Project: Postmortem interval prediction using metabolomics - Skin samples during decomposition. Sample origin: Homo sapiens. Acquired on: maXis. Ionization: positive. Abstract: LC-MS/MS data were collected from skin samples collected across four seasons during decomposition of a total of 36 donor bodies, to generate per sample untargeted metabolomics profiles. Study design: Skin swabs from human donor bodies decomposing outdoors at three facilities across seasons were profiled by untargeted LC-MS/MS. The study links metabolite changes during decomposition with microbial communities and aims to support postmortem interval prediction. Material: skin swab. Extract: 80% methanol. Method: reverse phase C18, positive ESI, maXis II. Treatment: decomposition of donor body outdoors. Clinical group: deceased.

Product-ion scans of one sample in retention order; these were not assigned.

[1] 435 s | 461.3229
strong (>30%): 461.3191
medium (5-30%): 111.1153 134.1243 210.1167 261.1280 415.3592 421.3479 425.3357 427.3488 440.3567 441.3547 443.3490 459.2789 459.3546
weak (<5%): 147.1179 189.0945 189.1196 198.1258 239.1685 296.9964 441.2592 458.3302

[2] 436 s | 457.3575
strong (>30%): 439.3636 455.3457 457.3509
medium (5-30%): 133.0953 215.1680 271.1293 273.2187 275.2082 366.2628 403.3502 413.3861 414.3922 421.3467 422.3484 423.3586 437.3030 437.3520 439.2055 440.3463 440.3736 455.2685
weak (<5%): 119.0941

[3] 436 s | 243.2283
strong (>30%): 243.2276
medium (5-30%): 89.0582 93.0689 99.0828 103.0782 104.0790 121.1025 131.0922 149.1358 167.1086 167.1333 225.2174

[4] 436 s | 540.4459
strong (>30%): 97.0535 133.0851 177.1076 223.0763 228.1019 265.1599 278.1090 286.2753 435.2451 523.3728 523.4055 524.3821 524.4252
medium (5-30%): 117.0950 225.1109 305.2073 328.2010 337.0901 338.0746 459.1556 493.3912 524.7812

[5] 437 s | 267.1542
strong (>30%): 267.1548
medium (5-30%): 220.1703 249.1153

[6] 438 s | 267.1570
strong (>30%): 91.0350 153.0669 193.1242 195.1047 241.0443 249.1562
medium (5-30%): 111.1110 198.1028

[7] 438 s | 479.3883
strong (>30%): 89.0584 133.0877 140.0593 163.1128 166.0841 177.1143 183.1713 187.0923 220.0144 225.1707 239.0809 243.1444 271.1671 283.1633 329.2046 443.3446 459.3412 461.3526 462.3575 463.3423 477.2392 477.3601

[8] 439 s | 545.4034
strong (>30%): 337.1033 545.4053
medium (5-30%): 105.0327 121.0670 127.1475 149.0778 229.1963 233.0781 236.2171 246.2263 267.1102 275.1228 287.1200 330.1741 337.0478 338.1066 347.2026 507.4448 518.9044 530.4500 542.5639 543.2860

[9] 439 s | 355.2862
strong (>30%): 91.0590 95.0504 97.0386 129.0769 147.1069 175.1447 183.1406 239.1806 265.2635 291.2626 310.3143 314.2950 331.1978 331.2786 331.3098 332.3015 333.2672 337.2777 339.2722 340.2713
medium (5-30%): 109.0926 353.2135

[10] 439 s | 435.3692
strong (>30%): 133.0846 239.1537
medium (5-30%): 173.0610 179.1105 181.0373 193.1176 225.1101 234.0401 261.1494 261.2397 264.2142 285.2766 296.2727 313.2828 369.2968 373.2113 379.2280 394.2430 397.3509 398.3120 419.3420 433.3069

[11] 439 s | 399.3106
strong (>30%): 110.1071 123.0810 145.8396 160.1211 163.1434 169.0102 175.0450 187.1516 215.1445 229.1940 231.1646 233.1521 251.2401 282.2773 299.1501 351.2210 361.3145 379.2940 381.3279 382.3523 397.2840 397.3374

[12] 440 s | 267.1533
strong (>30%): 267.1562
medium (5-30%): 97.0614 111.1197 223.2340 231.1267 239.0638 248.1011
weak (<5%): 95.0791

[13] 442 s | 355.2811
strong (>30%): 355.2758
medium (5-30%): 111.0625 117.0694 151.1117 168.1456 172.0633 183.1596 201.1683 206.2442 207.0494 254.0071 263.2382 273.2115 296.1630 313.2183 313.2891 331.3046 332.2933 337.3082 338.3256 353.2008
weak (<5%): 353.3088

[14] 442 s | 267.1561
strong (>30%): 267.1559
medium (5-30%): 209.1149 251.1927

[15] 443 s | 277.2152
strong (>30%): 165.1583 205.0865

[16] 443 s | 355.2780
strong (>30%): 128.1147 173.1085 177.1131 181.1191 195.1576 225.1584 237.1887 262.1474 313.2870 314.2911 319.2846 331.2891 331.3180 332.3129 333.3172 334.3038 335.2774 349.2860 353.1820 353.2354
medium (5-30%): 318.1994 353.3287

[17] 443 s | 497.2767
strong (>30%): 497.2738
medium (5-30%): 85.0679 87.0476 119.0824 123.1238 127.0744 171.1051 249.2245 261.1126 277.1940 277.2149 283.1859 295.2360 296.2314 323.2916 386.1481 441.1979 442.2144 478.3976 495.1956 495.2546 495.3497

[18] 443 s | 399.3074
strong (>30%): 81.0687 97.0954 107.0849 133.1035 164.1429 164.9897 178.8244 180.1671 191.1765 213.1638 223.0252 242.8874 277.2556 355.3213 379.3091 397.3062
medium (5-30%): 127.1155 270.2355 342.2682 357.2538 369.2284 383.2882

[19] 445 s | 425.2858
strong (>30%): 180.9887 425.2817
medium (5-30%): 99.1121 154.0000 175.1212 179.1810 180.9676 181.0910 187.1111 189.1243 199.1452 227.1594 237.0476 245.1099 279.2306 315.1174 365.1385 367.1891 407.3279 411.3332 423.2392 423.2885

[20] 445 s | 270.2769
strong (>30%): 270.2789
medium (5-30%): 88.0689 103.0818 111.1118 149.0942 153.1295 177.1648 189.1314 205.1951 206.2260 211.2060 224.1634 233.1885 233.2279 251.2054 251.2401 252.2368

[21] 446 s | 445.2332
strong (>30%): 203.0219 259.0835 411.3585 443.3272 445.2348
medium (5-30%): 109.1033 131.0847 157.0924 173.1284 185.0060 189.1358 252.2026 266.2000 343.1564 343.2368 371.2101 379.3156 391.1514 393.3065 393.3544 442.3562 443.2785

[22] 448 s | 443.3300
strong (>30%): 95.0849 171.0784 177.1551 203.0197 425.3210 441.3363
medium (5-30%): 173.0912 187.1376 204.0233 213.1453 219.1253 233.0745 235.2371 239.1359 245.2363 259.0325 259.1011 285.2392 315.0976 395.3768 397.3506 441.2740

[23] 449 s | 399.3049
strong (>30%): 399.3060
medium (5-30%): 107.0855 133.0678 139.0783 143.0730 177.0653 177.1268 184.0752 203.1287 227.1753 235.2068 239.2375 265.2474 271.1768 283.1268 337.0946 361.3092 381.3137 397.2412 397.2739 397.3556
weak (<5%): 309.1993

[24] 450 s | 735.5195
strong (>30%): 735.5201
medium (5-30%): 365.1318
weak (<5%): 104.0855 165.0939 165.1281 211.0937 240.9973 243.0558 316.1725 326.1219 337.1141 337.2789 350.1822 362.1638 365.1657 415.1394 434.1905 435.2169 467.2154 495.3158 733.4237 733.4828

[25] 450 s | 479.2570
strong (>30%): 479.2555
medium (5-30%): 115.1198 194.0921 200.1586 209.1540 218.0689 227.1754 247.1417 255.1920 287.2065 337.1589 397.3510 413.3369 415.3148 423.1847 423.2251 423.3258 459.3162 460.3631 477.2520 477.2906 477.3924

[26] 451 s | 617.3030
strong (>30%): 617.3018
medium (5-30%): 177.0294 179.0658 259.0391 269.1313 270.1344 315.0948 543.2311 614.4411
weak (<5%): 149.0647 275.0088 287.1020 316.0961 317.1668 331.0891 337.1066 348.1795 389.1673 487.1550 488.1425 561.1753 613.8666

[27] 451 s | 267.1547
strong (>30%): 231.1314 249.1586 251.2414

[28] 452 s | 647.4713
strong (>30%): 337.1028 647.4670
weak (<5%): 151.0811 163.1050 185.0732 207.1055 281.1388 313.2481 338.0710 390.2277 406.1030 645.2018 645.3423 645.4406

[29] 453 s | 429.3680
strong (>30%): 427.3192 429.3636
medium (5-30%): 115.0525 155.0858 163.1401 185.1322 199.1445 238.1580 241.1802 243.2015 253.2002 271.2067 313.2242 313.2482 317.2368 333.2987 341.2875 393.3712 399.3857 411.3588 412.3666 427.2548

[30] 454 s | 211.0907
strong (>30%): 105.0370 149.0581
medium (5-30%): 105.0070 149.0296 150.0594

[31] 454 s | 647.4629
strong (>30%): 337.1021 647.4537
medium (5-30%): 309.1665 443.3264 519.2337 645.3181
weak (<5%): 250.1272 259.0238 366.1287 425.2999

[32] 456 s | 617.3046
strong (>30%): 617.3007
medium (5-30%): 177.0241 179.0657 203.1455 259.0326 269.0600 269.1375 274.9852 315.1012 331.0907 337.1154 541.2556 551.3134 613.4448 615.3759 615.4229
weak (<5%): 117.0898 133.0712 135.1242 221.1322 337.0597 359.1691

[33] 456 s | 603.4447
strong (>30%): 601.3079 603.4459
medium (5-30%): 179.0679 259.0298 315.1035 365.1339 366.1440
weak (<5%): 115.0739 161.1038 231.0092 233.0188 261.1017 291.1458 319.2016 337.1010 425.3570 486.3683 545.2285 588.4269 600.0605 601.1997 601.3904

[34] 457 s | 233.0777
strong (>30%): 233.0797
medium (5-30%): 233.1902
weak (<5%): 232.1202 233.0266

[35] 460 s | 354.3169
strong (>30%): 83.0752 97.0680 98.0975 117.0720 132.1328 137.1273 167.1398 173.1427 189.1640 230.1109 239.2073 263.2238 310.3081 331.2985 335.2190 337.2511 337.3228 352.2979 354.3197
medium (5-30%): 177.1615 309.2732 319.2729

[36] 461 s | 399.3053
strong (>30%): 97.0652 125.0599 143.0696 239.2391
medium (5-30%): 109.1019 110.1035 123.1192 127.1049 158.1089 219.1285 273.2609 281.2100 316.1278 327.2326 351.2952 365.3333 381.2823 382.2369 397.2077 397.2856 397.3207 397.3842

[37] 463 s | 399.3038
strong (>30%): 143.0691 399.3034
medium (5-30%): 98.0669 111.1193 124.1214 125.0593 132.0748 145.0985 161.1187 169.1161 207.1359 239.2345 240.2467 261.2643 281.1767 296.2912 318.6936 357.2786 381.3116 381.3499 397.3080 397.3553

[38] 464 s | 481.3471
strong (>30%): 481.3457
medium (5-30%): 115.0765 249.1150 346.2006 479.2861 479.3488
weak (<5%): 97.0961 125.0975 151.0944 181.0871 207.0978 210.1513 225.1153 240.2214 337.2978 339.1424 341.2377 423.2074 439.2983 466.4120 478.3358 478.3899

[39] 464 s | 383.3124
strong (>30%): 383.3103
medium (5-30%): 90.0534 107.0825 170.9962 177.0461 200.1469 211.2121 223.1998 323.2698 338.1605 338.3097 338.3451 343.1782 359.1870 368.2860 381.1225 381.2870 381.3573

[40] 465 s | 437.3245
strong (>30%): 311.2768 435.2775
medium (5-30%): 91.0492 125.0989 137.0867 137.1137 170.0310 187.1509 190.1224 207.1788 245.2023 245.2198 312.2753 313.2412 313.2620 353.2471 373.3551 399.3467 401.3206 421.3584 435.3239 435.3482

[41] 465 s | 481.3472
strong (>30%): 171.0948 479.3201 481.3465
medium (5-30%): 95.0840 125.0970 135.0804 139.1498 143.1058 155.0579 189.1186 209.0744 223.0400 225.1086 227.1364 241.1906 262.1664 338.1063 417.2831 437.8929 443.2718 463.3504 463.4456

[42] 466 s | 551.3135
strong (>30%): 551.3163
medium (5-30%): 89.0595 95.0493 109.0987 339.2672 451.2503 495.2649 548.3978 549.2648 549.3450
weak (<5%): 203.1739 240.2159 273.2070 277.1707 283.2560 293.1629 293.2108 311.1930 363.3196 377.1699 421.1902 478.2371

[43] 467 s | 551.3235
strong (>30%): 551.3186
medium (5-30%): 96.0915 119.0977 175.1427 225.1803 305.1186 378.3113 420.2330 441.3193 449.2120 477.2505 495.2581 548.3497 549.3393 549.3776 549.4056
weak (<5%): 134.0822 193.0450 281.1647 336.2563 451.2923 459.3532

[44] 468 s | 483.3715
strong (>30%): 481.3481 483.3685
medium (5-30%): 99.1195 151.1465 167.0998 171.1023 173.1195 179.1850 180.1140 189.1671 199.1279 215.1387 251.0229 252.0536 295.9496 311.2568 353.6927 440.3319 463.3441 465.3880 472.9456 481.2878

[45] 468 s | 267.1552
strong (>30%): 96.0890 110.0953 114.0649 213.1629 233.1586 240.1398 249.1269 265.2672

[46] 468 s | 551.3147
strong (>30%): 551.3187
medium (5-30%): 152.0696 211.2076 321.1825 422.1978 449.2163 453.2661 549.3047 549.3718
weak (<5%): 123.1144 165.1226 275.1599 295.2141 337.1100 376.1839 377.3325 403.1753 411.1886 466.3573 495.1645 501.4440 549.4630

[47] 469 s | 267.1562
strong (>30%): 267.1545
medium (5-30%): 97.0670 117.0680 167.0873
weak (<5%): 166.0941

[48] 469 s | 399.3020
strong (>30%): 397.2608 397.3013 399.3066
medium (5-30%): 115.0734 173.1333 177.1102 177.1703 187.0987 191.1792 196.9984 199.0417 261.1689 297.1592 301.1537 321.1732 337.0931 355.2983 365.2548 365.3222 379.3627

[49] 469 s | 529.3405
strong (>30%): 251.0545 269.0605 325.1362 381.1953 382.1938
medium (5-30%): 171.0948 174.0930 195.0759 223.0581 227.0964 245.1457 266.2601 283.1536 305.2489 326.1287 339.3082 353.2155 455.2719 509.3857 510.3943 511.3703 527.3657

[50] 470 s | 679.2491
strong (>30%): 337.1025 365.1347
medium (5-30%): 338.1021 365.0627 366.1341 367.1447
weak (<5%): 337.0410 441.2970 677.4297

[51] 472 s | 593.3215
strong (>30%): 593.3298
medium (5-30%): 133.0842 151.0793 163.0850 256.1797 267.2208 295.2425 312.0672 337.2057 537.2276 537.2810 538.2546 591.4295
weak (<5%): 109.1030 249.1424 257.0180 277.2180 281.2517 299.2461 407.2824 530.2421 537.1100

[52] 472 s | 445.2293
strong (>30%): 443.3349 445.2300
medium (5-30%): 95.0815 147.1223 159.1185 173.0991 191.1675 217.1819 249.0718 256.2036 266.1630 273.2240 280.2065 299.2794 315.0812 338.2814 407.4236 426.3593 428.3460 443.2183 443.2943 443.3906

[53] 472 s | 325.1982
strong (>30%): 325.1987
medium (5-30%): 161.1359 170.0932 184.2051 266.2463 307.1225 323.2238 323.3487
weak (<5%): 323.1277

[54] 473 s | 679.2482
strong (>30%): 337.1058 365.1335
medium (5-30%): 95.0825 338.1137 339.1189 365.0421 366.1311 367.1374 375.1816 677.3828
weak (<5%): 101.0583 195.1020 235.1537 243.1006 279.2213 354.1774 363.2005 409.3156 485.2947

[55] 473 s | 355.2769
strong (>30%): 98.0729 117.0645 123.1114 125.1291 135.1207 141.1554 149.0577 149.0832 182.1637 196.1756 222.0475 244.7823 255.2285 269.1941 313.2794 314.2954 330.2735 331.2863 333.2878 335.3258 353.2248 353.2672

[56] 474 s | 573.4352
strong (>30%): 573.4304
medium (5-30%): 173.0937 179.0675 199.1275 239.0964 250.2440 295.1230 311.2362 312.0705 321.2623 365.1403 408.1562 455.3388 571.3820
weak (<5%): 234.1418 311.0734 337.1097 366.1589 395.3307 439.3375 448.2707 528.3741

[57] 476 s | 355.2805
strong (>30%): 331.2925 355.2792
medium (5-30%): 99.1182 113.0831 132.0898 153.1306 277.2151 295.2675 313.2814 320.2903 332.2775 334.3165 337.2313 337.2928 339.1963 339.2231 339.2560 350.2113 353.2794
weak (<5%): 275.1948 344.9177

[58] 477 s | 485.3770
strong (>30%): 485.3800
weak (<5%): 95.0850 99.0796 135.0994 153.0172 179.0986 201.1167 227.1144 242.0577 261.2191 281.2133 326.2264 355.1789 419.3730 441.2734 451.3704 464.2240 466.3880 467.3560 482.3364 483.3657 483.5031

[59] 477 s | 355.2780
strong (>30%): 331.3139 355.2765
medium (5-30%): 113.0812 195.2048 207.2070 301.2867 313.2981 314.2937 353.2033 353.3308
weak (<5%): 177.0755

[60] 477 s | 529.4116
strong (>30%): 529.4117
medium (5-30%): 163.1532 177.1098 179.0712 187.1461 189.1599 223.1044 229.9742 231.1445 233.0437 233.0902 251.0964 251.2032 252.1790 269.0346 270.2251 307.1198 313.2202 323.3457 337.0864 527.3199 527.3876
